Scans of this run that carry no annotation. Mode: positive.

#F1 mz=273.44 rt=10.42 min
67.12/14.4;83.13/14.7;109.21/14.5;111.15/69.3;111.19/21.4;
115.15/7.3;121.22/13.5;135.25/23.7;145.24/16.9;153.28/48.2;
163.27/65.0;173.27/14.6;181.30/85.4;191.30/90.4;209.32/68.3;
227.35/100.0;241.38/13.6

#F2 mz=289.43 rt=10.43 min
59.97/4.4;67.12/10.9;69.02/4.5;73.89/4.7;73.95/3.9;
81.15/13.9;106.02/4.5;109.21/12.1;111.15/50.4;115.15/6.2;
121.22/15.3;135.25/13.0;146.84/7.5;146.85/6.6;146.86/5.1;
153.28/40.6;163.27/53.1;173.27/22.0;181.30/71.2;191.30/87.9;
209.32/76.6;227.35/100.0;241.38/70.5;289.47/16.1;289.58/21.5

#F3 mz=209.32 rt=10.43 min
55.07/7.6;67.12/6.2;69.10/1.1;81.15/6.7;83.13/12.8;
85.11/1.2;93.16/7.8;107.19/4.5;111.15/19.7;111.19/4.8;
135.25/5.6;145.25/4.9;149.24/6.6;163.27/10.2;181.30/6.6;
191.30/10.2;194.32/10.5;209.32/16.1;209.36/100.0

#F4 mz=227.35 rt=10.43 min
55.07/24.5;67.12/19.2;81.15/15.0;83.13/51.7;93.16/25.0;
97.16/16.0;107.19/21.6;111.15/2.6;111.15/63.3;111.19/23.1;
118.10/2.6;119.09/3.3;120.09/8.9;121.22/15.3;126.14/2.7;
135.25/32.8;153.28/100.0;163.27/44.3;164.13/3.5;181.30/54.8;
191.30/27.0;209.32/23.8;227.35/28.3

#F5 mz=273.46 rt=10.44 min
67.12/15.6;83.13/17.4;85.11/2.2;109.21/15.4;111.15/72.2;
111.19/17.7;115.15/6.6;121.22/15.3;135.25/25.3;145.25/16.0;
153.28/46.3;163.27/60.7;173.27/15.0;181.30/88.4;191.30/91.5;
209.32/65.0;227.35/100.0;241.38/13.8

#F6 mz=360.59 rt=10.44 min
81.15/15.8;85.15/16.5;93.16/19.6;111.15/15.8;115.15/6.6;
151.23/16.9;153.24/14.1;173.30/22.5;215.36/42.5;233.38/100.0;
234.39/14.1;247.41/28.7;261.41/25.7;275.47/13.4;279.44/40.2;
307.53/24.5;311.49/30.9

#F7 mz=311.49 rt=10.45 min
81.15/31.3;93.16/21.9;95.14/35.9;107.19/24.2;123.20/22.2;
135.18/13.8;163.27/46.1;173.30/22.5;201.33/36.0;205.33/27.0;
219.36/35.2;237.38/32.7;247.38/93.8;251.41/33.8;275.47/32.3;
279.44/100.0;293.50/73.4

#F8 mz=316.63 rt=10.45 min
70.13/4.0;71.16/6.8;85.19/3.7;88.16/10.2;106.19/26.2;
167.24/1.1;207.34/1.8;316.63/100.0;316.68/0.7

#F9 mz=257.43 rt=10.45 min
69.14/26.3;95.18/20.0;113.17/14.3;119.20/17.6;121.22/25.3;
123.20/12.8;137.23/19.2;161.29/62.6;165.25/13.5;171.29/12.7;
179.32/91.5;189.31/32.2;197.35/18.1;207.34/100.0;225.37/14.6;
243.40/23.8

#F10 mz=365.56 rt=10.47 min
183.37/74.7;187.30/41.7;215.32/47.2;219.36/39.4;229.35/35.1;
247.38/75.2;251.30/95.1;275.40/100.0;287.37/33.3;289.43/32.4;
303.46/47.5;307.46/40.6;317.49/38.9;319.47/44.3;335.48/39.4;
335.52/49.2;349.67/59.4;351.53/36.1

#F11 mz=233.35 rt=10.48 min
93.16/14.9;108.07/9.4;117.19/15.7;131.22/27.6;133.85/7.8;
145.21/15.2;145.24/39.9;155.24/15.7;159.24/31.9;159.27/31.1;
173.27/45.9;173.30/41.3;173.54/32.1;173.55/17.9;187.30/17.2;
201.29/100.0;233.35/88.1;233.38/55.3

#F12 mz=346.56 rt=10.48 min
95.14/7.4;135.18/2.2;159.27/3.9;163.27/6.8;201.33/5.6;
205.33/23.4;219.36/9.0;223.35/8.7;237.38/40.5;238.39/4.6;
247.38/93.2;248.38/13.1;265.41/16.7;279.44/100.0;280.44/15.7;
297.46/8.9;311.49/11.1;346.65/2.4

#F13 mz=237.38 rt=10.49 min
81.15/40.5;93.16/52.3;95.18/68.0;107.19/49.7;109.21/58.1;
121.22/65.7;123.17/10.6;135.25/44.1;137.23/73.6;159.27/68.3;
173.15/15.0;177.30/94.9;177.34/62.3;179.32/55.0;205.33/51.4;
219.39/52.1;237.38/54.4;237.42/100.0

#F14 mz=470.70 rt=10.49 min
301.44/38.2;315.47/31.0;329.46/34.0;343.49/50.3;361.52/55.0;
371.52/29.4;375.55/40.9;379.55/36.0;389.55/56.3;393.58/50.6;
403.57/54.1;403.61/46.5;407.61/30.5;421.60/100.0;421.64/46.4;
435.63/49.4;435.67/29.9;453.66/55.7;453.70/21.8;454.67/22.3

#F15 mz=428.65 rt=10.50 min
163.27/17.1;181.30/100.0;273.42/17.1;287.41/18.2;301.44/22.1;
319.47/27.8;329.50/16.7;333.50/25.4;347.49/29.3;351.53/21.1;
361.52/27.4;361.56/24.5;379.55/61.0;379.59/17.6;393.58/21.0;
411.61/20.2

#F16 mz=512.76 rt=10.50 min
313.45/23.3;355.51/26.9;359.51/21.9;373.54/25.0;387.56/38.2;
401.56/25.7;405.56/22.2;405.59/26.3;415.59/28.5;419.59/25.6;
419.62/35.7;433.58/27.5;433.62/48.6;433.65/18.1;447.65/54.0;
447.68/18.1;448.65/17.4;465.64/42.8;465.67/100.0;466.64/27.9;
466.68/34.4;473.68/14.4;479.70/32.5;479.74/16.8;480.71/15.2;
497.70/16.5;497.73/17.3;498.74/20.8

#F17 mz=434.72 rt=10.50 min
69.14/4.9;81.15/6.0;83.17/4.1;95.18/6.9;97.20/5.6;
102.16/5.6;109.21/5.5;121.22/5.1;133.23/5.1;134.16/24.5;
136.18/9.2;153.19/9.9;217.41/14.5;235.44/15.2;267.44/4.8;
267.50/6.6;284.54/6.7;299.55/15.9;342.59/4.2;402.67/100.0;
403.67/18.5;417.68/3.1;434.72/13.3;434.76/3.6

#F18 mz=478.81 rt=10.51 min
81.15/3.9;85.11/2.8;95.18/4.7;102.16/4.6;109.21/3.9;
113.14/1.8;141.16/3.3;158.20/3.2;159.19/1.8;169.21/3.4;
173.54/4.0;254.54/4.9;266.55/7.1;284.58/49.5;285.58/9.1;
302.61/34.9;303.61/5.8;308.60/3.0;326.63/11.1;344.66/8.7;
367.67/8.7;368.68/2.0;401.59/3.2;424.73/2.1;429.62/5.7;
442.76/5.8;443.68/2.3;443.76/2.0;447.65/3.5;460.78/15.8;
461.67/4.6;461.71/2.4;461.79/4.9;478.69/2.3;478.72/2.2;
478.81/100.0

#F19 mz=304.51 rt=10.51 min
81.15/19.7;95.18/12.1;125.18/16.2;133.23/7.1;135.25/19.1;
149.28/9.6;159.27/40.3;177.30/96.6;179.32/10.1;205.33/15.6;
209.36/100.0;210.37/6.9;223.35/15.5;237.38/11.3;255.41/33.7;
287.47/8.5

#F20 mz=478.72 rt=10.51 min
85.11/2.7;95.18/5.4;102.16/4.4;109.21/4.2;113.14/1.9;
141.16/4.4;158.20/3.1;169.21/3.6;254.54/4.4;266.55/5.7;
284.58/45.3;285.58/5.7;302.61/36.5;303.61/3.7;326.63/13.4;
344.66/6.6;367.67/9.4;369.54/4.0;383.56/3.8;401.59/4.0;
424.73/2.1;429.62/7.3;429.65/2.6;442.75/6.5;443.65/5.5;
443.68/3.5;447.64/4.9;460.78/16.0;461.67/7.8;461.71/3.8;
461.79/4.0;462.68/2.6;478.68/2.7;478.72/3.6;478.81/100.0

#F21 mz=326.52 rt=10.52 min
81.15/9.2;107.19/11.2;119.20/11.0;166.21/8.6;189.31/11.3;
206.36/100.0;217.34/14.1;234.38/20.2;235.37/10.9;245.36/10.9;
249.40/14.6;263.39/11.5;266.44/61.4;277.42/17.0;277.45/11.8;
295.45/20.9;326.52/10.9;326.67/8.1

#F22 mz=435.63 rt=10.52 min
89.15/11.2;95.18/12.1;134.16/25.0;136.18/7.8;153.19/42.7;
283.41/11.0;300.56/14.5;311.44/10.8;341.51/13.4;343.49/16.6;
357.52/18.3;371.52/11.3;375.55/13.8;387.53/11.1;387.56/14.3;
403.57/26.0;403.61/10.7;403.67/100.0;404.67/14.1;419.62/17.2;
435.63/52.1;435.67/12.7;435.69/8.7;435.73/17.1;435.76/21.4

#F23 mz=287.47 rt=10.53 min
67.12/21.0;81.15/31.0;93.16/16.3;95.18/22.5;111.15/22.2;
135.25/27.9;139.21/21.1;149.28/17.3;159.27/66.4;177.30/100.0;
179.32/9.8;205.33/16.2;209.36/65.6;211.38/19.2;223.35/23.1;
239.40/44.4

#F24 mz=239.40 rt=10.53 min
55.07/3.2;57.09/32.2;81.15/39.7;93.16/27.0;95.18/31.9;
105.17/32.0;119.20/30.2;121.22/29.1;123.20/24.9;133.23/23.4;
161.29/91.7;175.32/25.9;179.32/20.9;189.32/30.2;207.34/97.4;
211.38/62.9;239.40/100.0

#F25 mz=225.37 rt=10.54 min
69.10/3.2;81.15/19.4;93.16/10.0;95.18/19.7;97.16/17.8;
100.07/3.0;100.21/12.3;105.17/11.2;109.14/3.6;114.08/4.2;
117.09/5.6;118.10/17.6;119.20/18.9;123.20/27.7;133.23/11.6;
140.13/2.4;141.14/6.1;144.10/4.6;147.26/12.7;161.29/41.4;
162.13/8.4;179.32/13.1;185.17/3.7;189.31/12.6;207.34/100.0;
225.37/19.4;225.42/32.5

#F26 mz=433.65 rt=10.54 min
81.15/7.9;95.18/8.6;97.20/6.0;119.20/6.0;133.23/6.3;
134.16/22.0;136.18/8.0;137.18/32.2;217.41/14.0;235.44/12.2;
267.50/5.9;299.55/14.7;341.51/8.0;355.54/7.1;383.57/8.6;
401.56/7.2;401.59/9.4;402.67/100.0;415.68/4.1;417.61/6.5;
433.61/24.1;433.65/36.7;433.71/6.7;433.78/8.3

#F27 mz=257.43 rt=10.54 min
69.14/6.1;81.15/6.2;95.18/8.6;105.17/6.0;119.20/14.1;
123.20/10.2;133.23/7.1;147.26/6.3;161.29/45.5;171.29/6.2;
179.32/23.7;189.32/14.3;207.34/100.0;225.37/18.9;239.40/6.6;
243.40/20.8

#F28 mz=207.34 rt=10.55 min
67.12/12.0;79.13/13.1;81.15/21.3;85.04/5.8;91.14/22.4;
93.16/17.7;95.18/17.4;105.17/25.7;119.20/44.5;123.20/24.7;
133.23/22.6;137.23/11.8;147.26/14.6;161.29/100.0;179.32/17.7;
189.31/23.9;207.34/73.7

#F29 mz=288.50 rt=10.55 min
57.09/7.7;81.15/6.5;93.16/4.7;95.18/5.0;119.20/5.9;
121.22/7.8;135.25/8.0;160.28/8.2;175.32/10.3;178.31/10.6;
210.37/8.0;211.38/43.7;239.40/100.0;240.41/4.0;288.55/42.2;
288.58/24.7

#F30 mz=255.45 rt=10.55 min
69.14/29.7;95.18/45.0;107.19/43.5;109.21/60.4;111.15/38.5;
121.22/45.3;135.25/37.0;139.21/40.7;159.27/43.8;161.29/34.2;
177.30/74.6;179.32/33.8;191.37/66.5;219.39/43.3;223.35/31.7;
237.42/100.0

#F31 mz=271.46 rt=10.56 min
57.09/15.7;81.15/25.0;93.16/18.2;95.18/24.9;119.20/26.0;
121.22/25.8;133.23/24.1;135.25/15.9;161.29/16.1;175.32/61.1;
193.35/18.5;203.34/33.2;211.38/65.4;221.37/83.6;239.40/100.0;
253.43/23.0

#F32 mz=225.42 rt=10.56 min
81.11/6.0;81.15/25.9;95.18/29.2;97.16/23.7;99.06/9.6;
100.07/15.6;100.21/30.1;105.17/18.2;109.14/6.6;114.08/10.7;
117.09/26.5;118.10/76.9;119.20/24.9;121.22/19.6;123.20/28.7;
133.23/18.9;140.13/10.0;141.14/24.0;144.10/12.9;147.26/21.6;
161.29/42.2;162.13/29.4;179.32/27.3;185.17/7.8;193.31/20.6;
207.34/100.0;225.37/23.1;225.42/92.0

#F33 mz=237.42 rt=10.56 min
81.15/27.9;95.18/55.1;107.19/35.8;109.21/46.7;121.22/51.0;
135.25/29.3;137.23/64.2;151.26/42.7;159.27/48.3;161.29/40.0;
173.15/7.4;177.30/62.5;177.34/39.1;179.32/54.6;205.33/32.8;
219.39/51.3;237.42/100.0

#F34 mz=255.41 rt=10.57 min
95.18/54.4;107.19/48.6;109.21/55.6;111.15/45.9;121.22/46.0;
135.25/41.6;137.23/32.0;139.21/49.7;159.27/48.6;177.30/92.4;
179.32/37.2;191.37/69.6;205.33/30.8;219.39/37.4;223.35/46.7;
237.42/100.0

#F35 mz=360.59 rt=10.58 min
123.20/17.1;151.23/17.1;163.24/25.3;215.36/28.1;233.38/43.2;
243.38/15.4;261.41/66.6;265.44/36.1;275.44/27.2;279.44/52.1;
287.42/21.6;293.47/100.0;294.47/20.4;307.50/13.9;307.53/24.2;
325.52/15.7;360.71/7.8

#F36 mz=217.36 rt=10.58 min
55.07/5.7;55.11/59.4;67.12/9.8;69.10/7.0;69.14/9.0;
79.13/15.0;81.15/10.7;83.17/29.0;97.20/99.2;107.19/35.8;
115.09/3.8;125.22/100.0;135.21/16.6;153.24/19.4;157.28/10.0;
177.15/7.4;185.30/14.8;203.33/49.2;217.30/8.9;217.34/10.5

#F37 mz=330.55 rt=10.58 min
86.18/100.0;95.18/17.2;99.08/82.0;107.19/14.4;109.21/15.6;
129.22/19.7;146.26/65.2;175.17/7.9;177.16/10.2;189.28/16.5;
221.34/21.3;238.42/20.2;263.42/20.5;270.47/47.9;271.40/24.9;
281.42/15.7;281.45/23.7;298.50/47.8;299.42/17.6

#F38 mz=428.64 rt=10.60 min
173.54/1.2;259.39/1.2;273.31/0.6;273.32/3.2;288.36/4.0;
289.37/3.8;301.44/1.4;316.41/7.4;319.47/2.0;333.50/1.5;
347.49/2.2;361.52/1.5;372.53/25.7;373.53/4.3;379.55/3.8;
385.55/1.4;393.58/1.4;411.61/1.6;428.64/100.0

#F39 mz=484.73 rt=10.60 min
299.42/28.0;317.45/42.5;345.48/36.6;359.51/42.7;359.54/35.9;
377.53/46.3;387.56/34.3;391.56/40.3;405.56/68.7;405.59/40.4;
409.59/36.7;419.59/33.2;419.62/55.7;437.61/100.0;437.65/59.7;
438.62/37.7;438.65/22.8;451.64/32.5;451.68/38.2;452.69/14.9;
469.67/30.4;469.71/21.4

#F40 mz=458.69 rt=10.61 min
257.37/23.9;271.40/28.2;289.43/33.4;299.42/30.7;317.45/36.8;
331.48/38.5;349.51/45.1;359.51/43.8;363.54/29.4;377.53/55.6;
381.57/32.7;391.56/40.0;391.60/35.3;409.59/100.0;423.62/27.2;
423.66/22.3;427.63/33.3;441.65/36.8;458.84/13.8

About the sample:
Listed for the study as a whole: Synechococcus, environmental samples
Acquired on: Orbitrap ID-X
Preparation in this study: Solid-phase extraction (PPL) of marine DOM and algal extracts; LC-MS/MS on Orbitrap ID-X, positive mode, data-dependent MS2.
Study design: Interlaboratory comparison of LC-MS analysis of marine dissolved organic matter and algal extracts. Samples include algal extracts (A), a mixture (M), and dilutions/mixtures thereof, with blanks and QC mixes measured in triplicate in positive mode.
This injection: method: Orbitrap ID-X, positive mode, MS2; extract: PPL solid-phase extraction
Data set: DOM Interlab-LCMS 2021 - lab13
